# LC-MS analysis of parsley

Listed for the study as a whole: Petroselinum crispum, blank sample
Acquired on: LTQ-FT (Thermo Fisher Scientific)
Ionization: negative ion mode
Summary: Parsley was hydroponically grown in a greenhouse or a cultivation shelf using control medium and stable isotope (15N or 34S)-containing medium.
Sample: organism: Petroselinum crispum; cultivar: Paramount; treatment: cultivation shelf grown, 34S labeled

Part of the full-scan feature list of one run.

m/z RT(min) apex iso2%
1249.4115 78.63 4.7e4 33
583.2870 78.79 1.3e4 -
803.4234 78.83 6.7e4 13
311.2227 78.83 2.5e4 -
835.4018 78.87 1.8e4 10
1055.5927 78.91 2.6e4 25
653.3751 79.03 3.4e4 7
496.1824 79.03 1.6e4 -
181.0719 79.12 1.4e4 -
1249.4100 79.39 5.3e4 35
775.2389 79.39 2.0e4 10
1056.4496 79.48 3.8e4 -
725.2231 79.83 5.8e4 9
953.5636 79.96 5.1e4 13
953.3030 79.96 2.0e4 17
658.3567 79.96 1.3e4 -
824.3958 80.00 2.6e4 11
771.2437 80.30 1.2e4 22
631.3849 80.43 2.5e4 9
677.3901 80.43 1.8e4 8
824.3958 80.57 2.5e4 12
1001.4224 80.66 3.1e4 16
1249.4097 80.79 5.6e4 34
653.3749 80.84 1.3e4 -
494.1668 80.88 1.3e4 -
679.3905 81.42 1.3e4 -
854.4066 81.55 3.5e4 11
688.2831 81.55 3.3e4 6
559.3122 81.72 1.9e4 -
709.2280 81.81 5.6e4 9
181.0713 82.33 1.7e4 -
360.1815 82.33 1.5e4 -
421.2626 82.45 1.3e4 -
358.2023 82.53 1.5e4 -
649.3436 82.57 1.2e4 -
623.1923 82.83 1.4e4 -
417.2397 82.87 2.5e4 -
504.3099 82.91 7.5e4 3
882.5143 82.91 2.9e4 -
746.4104 82.91 1.6e4 -
1083.6258 82.91 1.4e4 -
380.9766 82.95 6.3e4 -
647.3680 82.95 2.3e4 -
581.3209 82.95 2.0e4 -
554.3023 82.95 1.9e4 27
444.9728 83.00 4.7e4 -
181.0715 83.04 1.7e4 -
884.5301 83.08 3.1e4 13
593.2733 83.15 1.3e4 -
501.1555 83.48 3.2e4 6
526.3151 83.96 2.0e4 -
973.5545 84.22 1.6e4 15
623.1920 84.31 5.3e4 6
905.5642 84.31 3.2e4 12
971.6117 84.52 1.6e4 15
389.2445 84.64 3.9e4 -
504.3098 84.73 2.8e4 -
1083.6646 84.82 4.7e4 18
1249.4116 84.98 2.1e4 29
478.2940 85.11 3.1e4 -
404.2192 85.24 1.9e4 -
377.2002 85.28 2.1e4 -
1249.4111 85.54 1.8e4 34
551.2993 85.63 2.0e4 31
515.3225 85.63 1.4e4 -
181.0718 85.67 1.5e4 -
181.0711 85.84 1.3e4 -
451.1597 86.67 1.9e4 -
625.3440 86.67 1.2e4 -
181.0712 86.71 2.0e4 -
520.7203 86.71 1.6e4 -
843.1053 86.71 1.5e4 -
421.2625 86.71 1.5e4 -
962.2572 86.71 1.2e4 -
1064.4323 86.75 2.3e4 17
804.5060 86.75 2.1e4 -
964.8357 86.75 1.4e4 -
269.0819 86.75 1.2e4 -
453.2708 86.79 2.5e4 -
1080.4056 86.79 2.2e4 17
519.2145 86.79 1.5e4 -
517.7213 86.79 1.5e4 -
660.3727 86.79 1.4e4 -
562.0761 86.79 1.4e4 -
750.2103 86.79 1.3e4 -
614.7432 86.79 1.3e4 -
1040.4542 86.83 4.9e4 -
561.3279 86.87 6.3e4 7
935.2924 86.87 1.3e4 -
181.0717 86.91 1.7e4 -
181.0716 86.91 1.3e4 -
928.5198 86.95 2.2e4 13
529.3020 86.95 1.2e4 -
372.2178 87.02 1.6e4 -
578.2607 87.06 4.8e4 7
822.4429 87.06 1.7e4 12
418.1951 87.10 1.9e4 -
495.2235 87.19 2.3e4 -
609.2129 87.19 1.4e4 -
512.2137 87.23 3.5e4 -
746.3919 87.52 1.7e4 14
357.1709 87.65 1.6e4 -
175.0249 87.68 5.7e4 -
167.0822 87.68 1.2e4 -
399.1816 87.71 6.6e4 -
175.0244 87.71 6.2e4 -
339.1603 87.71 5.0e4 -
835.3633 87.71 3.0e4 31
888.3030 87.71 2.9e4 21
835.3498 87.71 1.6e4 22
835.4201 87.71 1.4e4 14
546.2351 87.75 3.4e4 -
181.0718 87.75 1.4e4 -
355.1917 87.75 1.4e4 -
903.3800 87.75 1.2e4 -
175.0251 87.84 3.7e4 -
985.4281 88.22 1.7e4 18
342.2073 89.15 2.1e4 -
835.3903 89.64 5.3e4 12
480.1874 89.64 3.9e4 -
463.1974 89.64 2.0e4 -
417.1918 89.68 3.9e4 -
370.2022 89.85 5.6e4 -
537.3279 89.85 2.9e4 5
504.3097 89.94 1.6e4 -
808.4012 90.29 3.4e4 12
838.4115 91.00 2.4e4 10
517.2442 91.44 1.6e4 -
494.9692 91.69 7.6e4 -
430.9733 91.69 7.3e4 -
563.3436 91.96 2.0e4 6
517.2443 92.67 1.4e4 -
871.3759 93.56 2.1e4 15
825.3700 93.56 1.9e4 11
1035.6641 93.61 1.4e4 -
563.3800 94.27 1.3e4 -
521.3121 94.93 1.6e4 -
565.3534 95.42 1.5e4 -
801.5736 96.58 1.6e4 -
326.2250 96.71 3.5e4 3
443.2421 96.71 1.4e4 33
471.2752 97.14 1.4e4 -
271.2279 97.19 1.6e4 -
375.0907 97.45 4.0e4 2
854.4885 98.85 2.0e4 -
1088.7968 98.89 4.0e4 32
804.5061 98.89 3.7e4 9
407.2654 99.02 3.0e4 -
407.2834 99.11 1.3e4 -
471.2751 99.15 2.4e4 6
659.3701 99.15 1.8e4 8
289.1809 99.15 1.3e4 -
449.3125 99.15 1.2e4 11
340.2407 99.40 2.6e4 -
471.3116 99.92 1.3e4 -
447.2752 100.10 6.2e4 4
583.3640 100.14 2.2e4 -
454.2742 100.52 1.5e4 -
271.2279 100.60 4.8e4 -
679.5007 100.60 1.8e4 -
653.4267 100.80 5.7e4 6
397.2547 100.80 1.8e4 -
549.3436 100.96 1.6e4 -
565.3536 101.04 6.2e4 7
555.3249 101.04 2.0e4 28
454.2742 101.16 2.1e4 -
297.2435 101.20 1.9e4 -
805.5096 101.24 1.4e4 -
532.3197 101.37 1.4e4 -
808.4017 101.79 6.3e4 9
315.2541 102.00 4.0e4 -
723.5269 102.04 3.0e4 -
454.2742 102.12 2.3e4 -
790.5333 102.21 1.2e4 -
605.2410 102.46 4.3e4 -
655.4428 102.46 2.0e4 8
804.5065 102.55 2.9e4 -
1089.8008 102.55 1.6e4 15
407.2655 102.59 2.1e4 -
439.2838 102.67 1.9e4 -
299.2592 102.75 4.5e4 -
762.3962 102.75 1.7e4 -
707.5323 102.80 3.9e4 8
445.2394 102.92 2.7e4 -
454.2746 102.96 2.8e4 -
565.3540 102.96 1.2e4 -
444.2457 103.05 1.3e4 -
687.5785 103.35 2.4e4 -
536.3083 103.39 1.8e4 -
583.3527 103.39 1.3e4 14
505.3754 103.39 1.2e4 -
635.4167 103.48 4.3e4 8
621.4010 103.48 3.2e4 8
444.2458 103.56 1.4e4 -
445.2394 103.65 2.7e4 -
470.2614 103.69 1.8e4 -
573.3240 103.91 1.8e4 -
454.2745 103.91 1.5e4 -
623.3722 104.30 4.7e4 28
1221.8082 104.30 2.4e4 27
551.2939 104.30 2.3e4 28
561.3228 104.30 1.7e4 -
471.3120 104.35 1.2e4 -
953.5502 104.35 1.2e4 14
577.3750 104.39 7.2e4 5
553.3096 104.39 1.3e4 25
844.6535 104.66 1.8e4 15
519.0953 104.74 1.6e4 100
495.3465 104.88 1.7e4 -
677.5499 104.92 2.4e4 -
575.1432 105.12 3.0e4 -
663.0649 105.18 4.3e4 -
605.1512 105.18 2.0e4 4
